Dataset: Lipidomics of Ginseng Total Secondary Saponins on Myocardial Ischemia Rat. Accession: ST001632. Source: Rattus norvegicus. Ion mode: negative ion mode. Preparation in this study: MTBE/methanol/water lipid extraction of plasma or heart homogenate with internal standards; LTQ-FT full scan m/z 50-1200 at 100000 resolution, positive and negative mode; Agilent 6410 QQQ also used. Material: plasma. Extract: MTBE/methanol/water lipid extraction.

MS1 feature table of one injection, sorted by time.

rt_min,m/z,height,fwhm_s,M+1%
17.97,713.458,2.3e3,11,-
18.01,958.882,2.7e3,9,-
18.03,932.868,2.5e3,10,-
18.03,922.582,1.5e3,8,-
18.14,894.549,3.1e3,10,-
18.15,830.564,2.9e3,22,-
18.17,828.571,3.5e3,116,-
18.17,717.478,2.0e3,10,-
18.17,851.565,1.7e3,12,-
18.24,747.567,2.6e3,43,-
18.26,805.411,2.2e3,13,-
18.32,736.481,1.9e3,23,-
18.32,610.420,1.5e3,33,-
18.32,816.533,1.4e3,15,-
18.32,819.552,1.4e3,7,-
18.39,829.583,1.1e3,10,-
18.41,804.578,2.9e3,40,-
18.43,844.564,1.9e3,28,-
18.48,852.579,2.4e3,27,-
18.48,884.519,2.3e3,8,-
18.50,713.457,1.5e3,13,-
18.54,610.419,1.5e3,15,-
18.55,828.580,2.2e3,8,-
18.55,870.549,2.0e3,19,-
18.57,602.388,2.4e3,60,-
18.57,717.478,2.0e3,35,-
18.57,418.294,9.6e2,8,-
18.63,678.502,1.2e3,7,-
18.63,826.512,7.9e2,10,-
18.70,941.640,1.7e3,10,-
18.72,826.533,1.4e3,5,-
18.74,713.456,2.0e3,11,-
18.74,628.414,1.5e3,13,-
18.77,879.597,1.9e3,31,-
18.81,960.898,1.9e3,7,-
18.83,713.505,1.2e3,9,-
18.85,894.551,2.2e3,8,-
18.85,870.549,1.3e3,5,-
18.86,678.501,1.7e3,7,-
18.88,961.899,1.3e3,8,-
18.90,885.552,2.6e3,30,-
18.96,836.568,1.6e3,13,-
18.97,856.598,1.8e3,10,-
18.99,828.581,2.0e3,17,-
19.01,713.455,1.5e3,9,-
19.03,870.549,1.7e3,9,-
19.03,790.582,1.3e3,7,-
19.06,628.413,1.8e3,26,-
19.10,805.411,2.4e3,60,-
19.12,966.664,2.1e3,71,-
19.14,922.582,1.9e3,7,-
19.17,851.565,1.8e3,26,-
19.19,843.551,1.5e3,9,-
19.19,816.533,1.4e3,21,-
19.21,713.441,1.1e3,22,-
19.23,836.568,1.5e3,15,-
19.25,717.479,1.5e3,7,-
19.27,792.533,1.4e3,17,-
19.34,830.563,1.8e3,17,-
19.36,627.410,4.1e3,93,-
19.36,826.534,1.2e3,20,-
19.37,713.457,2.2e3,10,-
19.41,736.481,2.2e3,10,-
19.41,747.567,2.2e3,14,-
19.41,879.597,2.0e3,11,-
19.41,790.582,1.3e3,8,-
19.45,858.681,1.2e3,4,-
19.50,941.640,2.9e3,7,-
19.54,713.459,2.2e3,4,-
19.57,942.647,1.5e3,14,-
19.59,717.478,1.9e3,19,-
19.63,852.578,2.7e3,8,-
19.63,791.491,2.3e3,30,-
19.67,898.580,1.6e3,13,-
19.78,747.567,1.5e3,12,-
19.79,966.663,1.7e3,10,-
19.85,736.480,1.8e3,27,-
19.85,628.413,1.6e3,7,-
19.85,418.294,1.2e3,21,-
19.90,804.578,2.5e3,32,-
19.90,827.541,1.0e3,7,-
19.92,859.694,2.5e3,28,-
19.92,713.457,2.4e3,16,-
19.96,855.582,2.4e3,11,-
20.03,879.598,1.3e3,22,-
20.05,829.582,1.5e3,20,-
20.07,852.578,1.9e3,15,-
20.09,717.477,1.8e3,15,-
20.09,870.550,1.4e3,5,-
20.12,740.476,1.2e3,13,-
20.16,851.566,1.4e3,8,-
20.18,828.581,1.4e3,11,-
20.19,725.510,2.9e3,22,-
20.19,941.639,1.8e3,25,-
20.23,601.394,2.3e3,8,-
20.25,966.664,1.9e3,31,-
20.32,678.501,2.1e3,7,-
20.32,830.562,1.9e3,34,-
20.36,610.419,1.9e3,15,-
20.36,805.581,1.8e3,8,-
